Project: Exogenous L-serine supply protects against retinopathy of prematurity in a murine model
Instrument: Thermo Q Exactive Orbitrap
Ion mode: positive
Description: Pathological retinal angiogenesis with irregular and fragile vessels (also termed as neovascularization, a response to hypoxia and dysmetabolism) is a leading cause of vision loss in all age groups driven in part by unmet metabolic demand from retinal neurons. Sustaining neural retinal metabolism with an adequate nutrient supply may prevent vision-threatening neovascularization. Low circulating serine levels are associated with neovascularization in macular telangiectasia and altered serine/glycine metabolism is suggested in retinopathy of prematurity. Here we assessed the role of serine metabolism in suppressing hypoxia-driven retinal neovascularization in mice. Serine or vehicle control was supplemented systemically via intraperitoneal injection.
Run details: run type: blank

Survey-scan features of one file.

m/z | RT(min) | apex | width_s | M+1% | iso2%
274.931 | 18.66 | 1.6e4 | 214 | - | -
220.990 | 18.66 | 1.5e4 | 242 | - | -
331.063 | 18.66 | 8.7e3 | 69 | - | -
244.190 | 18.66 | 7.8e3 | 241 | - | -
156.149 | 18.68 | 7.0e3 | 359 | - | -
391.960 | 18.71 | 9.2e3 | 223 | - | -
225.195 | 18.71 | 7.2e3 | 73 | - | -
206.024 | 18.71 | 6.9e3 | 88 | - | -
153.091 | 18.71 | 6.7e3 | 58 | - | -
276.107 | 18.71 | 5.9e3 | 48 | - | -
356.290 | 18.73 | 1.1e4 | 287 | - | -
150.026 | 18.73 | 6.9e3 | 88 | - | -
105.074 | 18.73 | 6.4e3 | 26 | - | -
195.087 | 18.73 | 5.8e3 | 38 | - | -
105.954 | 18.75 | 4.4e4 | 7 | - | -
240.997 | 18.75 | 2.2e4 | 244 | - | -
264.040 | 18.75 | 6.5e3 | 29 | - | -
342.854 | 18.77 | 3.9e4 | 14 | - | -
364.835 | 18.77 | 2.2e4 | 14 | - | -
221.897 | 18.77 | 6.1e3 | 27 | - | -
112.095 | 18.77 | 6.1e3 | 52 | - | -
123.080 | 18.77 | 5.6e3 | 14 | - | -
239.997 | 18.80 | 7.7e3 | 128 | - | -
125.090 | 18.80 | 6.9e3 | 135 | - | -
354.925 | 18.80 | 6.2e3 | 8 | - | -
192.159 | 18.80 | 5.6e3 | 26 | - | -
386.817 | 18.82 | 9.4e3 | 10 | - | -
286.041 | 18.82 | 8.8e3 | 234 | - | -
111.081 | 18.82 | 6.7e3 | 15 | - | -
185.117 | 18.82 | 6.6e3 | 113 | - | -
122.008 | 18.84 | 8.3e3 | 185 | - | -
112.039 | 18.84 | 5.7e3 | 14 | - | -
105.954 | 18.86 | 4.5e4 | 16 | - | -
109.076 | 18.86 | 8.5e3 | 160 | - | -
316.284 | 18.86 | 7.5e3 | 87 | - | -
134.081 | 18.86 | 6.1e3 | 21 | - | -
154.133 | 18.89 | 7.5e3 | 165 | - | -
132.047 | 18.89 | 7.2e3 | 218 | - | -
382.876 | 18.89 | 6.3e3 | 36 | - | -
78.356 | 18.89 | 6.2e3 | 41 | - | -
474.893 | 18.89 | 6.1e3 | 18 | - | -
277.089 | 18.91 | 2.7e4 | 259 | - | -
352.908 | 18.93 | 1.1e4 | 191 | - | -
158.117 | 18.93 | 6.8e3 | 124 | - | -
224.987 | 18.93 | 6.0e3 | 22 | - | -
138.055 | 18.96 | 6.9e3 | 140 | - | -
126.102 | 18.98 | 8.3e3 | 51 | - | -
382.315 | 19.00 | 6.8e3 | 59 | - | -
113.054 | 19.00 | 6.1e3 | 53 | - | -
271.956 | 19.00 | 6.0e3 | 16 | - | -
259.190 | 19.00 | 5.9e3 | 11 | - | -
316.978 | 19.02 | 3.1e4 | 235 | - | -
144.951 | 19.02 | 2.8e4 | 15 | - | -
141.051 | 19.02 | 1.1e4 | 82 | - | -
357.146 | 19.02 | 7.4e3 | 19 | - | -
360.905 | 19.02 | 6.9e3 | 16 | - | -
212.164 | 19.02 | 5.8e3 | 25 | - | -
99.092 | 19.05 | 6.9e3 | 19 | - | -
83.086 | 19.05 | 6.0e3 | 11 | - | -
179.977 | 19.05 | 6.0e3 | 92 | - | -
84.664 | 19.07 | 6.9e3 | 99 | - | -
111.081 | 19.07 | 6.0e3 | 54 | - | -
264.036 | 19.12 | 8.8e3 | 183 | - | -
258.975 | 19.12 | 7.3e3 | 94 | - | -
105.954 | 19.14 | 4.4e4 | 35 | - | -
288.202 | 19.14 | 7.1e3 | 186 | - | -
157.028 | 19.14 | 5.7e3 | 19 | - | -
206.024 | 19.16 | 7.4e3 | 120 | - | -
172.169 | 19.16 | 7.1e3 | 33 | - | -
145.013 | 19.18 | 2.6e4 | 10 | - | -
74.109 | 19.18 | 1.1e4 | 67 | - | -
399.346 | 19.23 | 6.8e3 | 29 | - | -
293.115 | 19.23 | 6.2e3 | 99 | - | -
356.879 | 19.23 | 5.9e3 | 41 | - | -
243.206 | 19.23 | 5.7e3 | 34 | - | -
144.951 | 19.27 | 2.6e4 | 7 | - | -
146.948 | 19.27 | 1.1e4 | 10 | - | -
320.242 | 19.27 | 7.3e3 | 121 | - | -
73.077 | 19.27 | 5.6e3 | 12 | - | -
316.284 | 19.30 | 6.6e3 | 85 | - | -
341.014 | 19.30 | 5.9e3 | 15 | - | -
439.141 | 19.32 | 8.0e3 | 205 | - | -
221.897 | 19.32 | 6.8e3 | 41 | - | -
282.047 | 19.34 | 1.7e4 | 253 | - | -
84.663 | 19.34 | 7.0e3 | 37 | - | -
161.092 | 19.34 | 6.7e3 | 54 | - | -
99.081 | 19.34 | 6.1e3 | 47 | - | -
251.031 | 19.37 | 7.8e3 | 26 | - | -
314.268 | 19.37 | 6.2e3 | 52 | - | -
266.074 | 19.37 | 5.9e3 | 29 | - | -
286.967 | 19.37 | 5.5e3 | 12 | - | -
282.051 | 19.39 | 1.1e4 | 169 | - | -
420.318 | 19.41 | 7.6e3 | 143 | - | -
120.102 | 19.41 | 6.7e3 | 26 | - | -
276.107 | 19.41 | 6.5e3 | 29 | - | -
73.065 | 19.41 | 6.1e3 | 15 | - | -
274.273 | 19.46 | 6.9e3 | 82 | - | -
357.146 | 19.48 | 7.0e3 | 45 | - | -
241.005 | 19.48 | 5.5e3 | 32 | - | -
200.073 | 19.51 | 6.2e3 | 26 | - | -
126.066 | 19.51 | 6.0e3 | 24 | - | -
191.110 | 19.51 | 6.0e3 | 8 | - | -
365.104 | 19.53 | 1.3e4 | 201 | - | -
235.169 | 19.53 | 7.0e3 | 7 | - | -
313.912 | 19.53 | 6.5e3 | 14 | - | -
259.190 | 19.53 | 6.3e3 | 19 | - | -
112.095 | 19.53 | 5.5e3 | 14 | - | -
226.091 | 19.55 | 8.0e3 | 271 | - | -
192.159 | 19.55 | 6.2e3 | 70 | - | -
208.990 | 19.58 | 1.3e4 | 189 | - | -
97.040 | 19.58 | 6.5e3 | 73 | - | -
279.101 | 19.58 | 5.6e3 | 6 | - | -
299.019 | 19.60 | 6.8e3 | 35 | - | -
112.087 | 19.60 | 5.6e3 | 33 | - | -
86.082 | 19.62 | 1.7e4 | 15 | - | -
94.065 | 19.62 | 6.7e3 | 151 | - | -
78.985 | 19.62 | 6.4e3 | 81 | - | -
265.034 | 19.62 | 6.4e3 | 148 | - | -
368.882 | 19.62 | 5.8e3 | 18 | - | -
164.066 | 19.65 | 6.2e3 | 10 | - | -
195.087 | 19.65 | 6.0e3 | 35 | - | -
218.149 | 19.65 | 5.5e3 | 29 | - | -
145.014 | 19.69 | 2.6e4 | 19 | - | -
74.109 | 19.69 | 1.0e4 | 19 | - | -
322.847 | 19.69 | 9.2e3 | 217 | - | -
74.086 | 19.71 | 9.7e3 | 17 | - | -
107.086 | 19.71 | 6.7e3 | 30 | - | -
75.056 | 19.71 | 6.7e3 | 28 | - | -
205.154 | 19.71 | 6.2e3 | 32 | - | -
83.050 | 19.76 | 8.5e3 | 222 | - | -
293.115 | 19.76 | 5.8e3 | 48 | - | -
299.963 | 19.78 | 1.3e4 | 221 | - | -
347.144 | 19.78 | 5.6e3 | 10 | - | -
144.950 | 19.80 | 2.8e4 | 29 | - | -
146.948 | 19.80 | 1.3e4 | 44 | - | -
84.663 | 19.80 | 7.1e3 | 27 | - | -
78.356 | 19.80 | 6.9e3 | 59 | - | -
161.092 | 19.80 | 5.8e3 | 33 | - | -
433.330 | 19.83 | 7.4e3 | 111 | - | -
229.143 | 19.83 | 7.0e3 | 23 | - | -
382.876 | 19.83 | 6.2e3 | 55 | - | -
200.004 | 19.83 | 6.2e3 | 72 | - | -
90.055 | 19.83 | 5.9e3 | 98 | - | -
86.112 | 19.85 | 2.3e4 | 21 | - | -
213.073 | 19.85 | 6.6e3 | 103 | - | -
73.065 | 19.85 | 5.6e3 | 56 | - | -
175.972 | 19.85 | 5.5e3 | 25 | - | -
359.025 | 19.87 | 1.1e4 | 184 | - | -
198.970 | 19.87 | 8.7e3 | 91 | - | -
251.176 | 19.87 | 5.6e3 | 25 | - | -
191.073 | 19.90 | 6.5e3 | 73 | - | -
172.169 | 19.90 | 6.3e3 | 45 | - | -
171.959 | 19.92 | 9.2e3 | 228 | - | -
83.050 | 19.92 | 7.1e3 | 63 | - | -
241.005 | 19.92 | 6.8e3 | 8 | - | -
258.975 | 19.92 | 6.7e3 | 76 | - | -
215.157 | 19.92 | 5.9e3 | 14 | - | -
240.004 | 19.94 | 1.2e4 | 96 | - | -
122.008 | 19.94 | 6.5e3 | 47 | - | -
69.892 | 19.94 | 5.7e3 | 67 | - | -
87.094 | 19.97 | 6.7e3 | 45 | - | -
253.945 | 19.99 | 2.2e4 | 216 | - | -
382.315 | 19.99 | 6.6e3 | 44 | - | -
331.063 | 19.99 | 6.2e3 | 26 | - | -
116.082 | 20.01 | 2.5e4 | 23 | - | -
96.012 | 20.01 | 1.0e4 | 246 | - | -
242.105 | 20.01 | 6.9e3 | 21 | - | -
187.144 | 20.01 | 6.4e3 | 274 | - | -
153.091 | 20.01 | 6.2e3 | 62 | - | -
112.095 | 20.01 | 6.1e3 | 41 | - | -
267.108 | 20.01 | 6.0e3 | 27 | - | -
235.060 | 20.03 | 3.6e4 | 282 | - | -
283.044 | 20.03 | 1.3e4 | 208 | - | -
179.063 | 20.03 | 8.0e3 | 362 | - | -
236.899 | 20.03 | 7.9e3 | 124 | - | -
313.912 | 20.03 | 6.7e3 | 55 | - | -
124.112 | 20.03 | 6.5e3 | 74 | - | -
319.008 | 20.03 | 6.0e3 | 40 | - | -
175.972 | 20.03 | 5.6e3 | 56 | - | -
130.061 | 20.03 | 5.6e3 | 55 | - | -
144.951 | 20.06 | 1.9e4 | 5 | - | -
86.083 | 20.06 | 1.9e4 | 5 | - | -
146.948 | 20.06 | 1.0e4 | 5 | - | -
74.086 | 20.06 | 7.7e3 | 5 | - | -
145.013 | 20.08 | 2.6e4 | 27 | - | -
86.111 | 20.08 | 2.5e4 | 25 | - | -
294.972 | 20.08 | 1.4e4 | 212 | - | -
74.108 | 20.08 | 1.1e4 | 25 | - | -
318.938 | 20.08 | 7.8e3 | 217 | - | -
100.040 | 20.08 | 6.7e3 | 25 | - | -
150.055 | 20.08 | 5.7e3 | 18 | - | -
246.155 | 20.10 | 9.0e3 | 205 | - | -
276.107 | 20.10 | 6.3e3 | 43 | - | -
140.021 | 20.10 | 6.1e3 | 41 | - | -
275.927 | 20.13 | 2.2e4 | 223 | - | -
290.905 | 20.13 | 7.1e3 | 95 | - | -
142.086 | 20.13 | 5.8e3 | 15 | - | -
277.982 | 20.15 | 1.4e4 | 205 | - | -
88.457 | 20.15 | 5.8e3 | 90 | - | -
225.041 | 20.17 | 7.1e3 | 171 | - | -
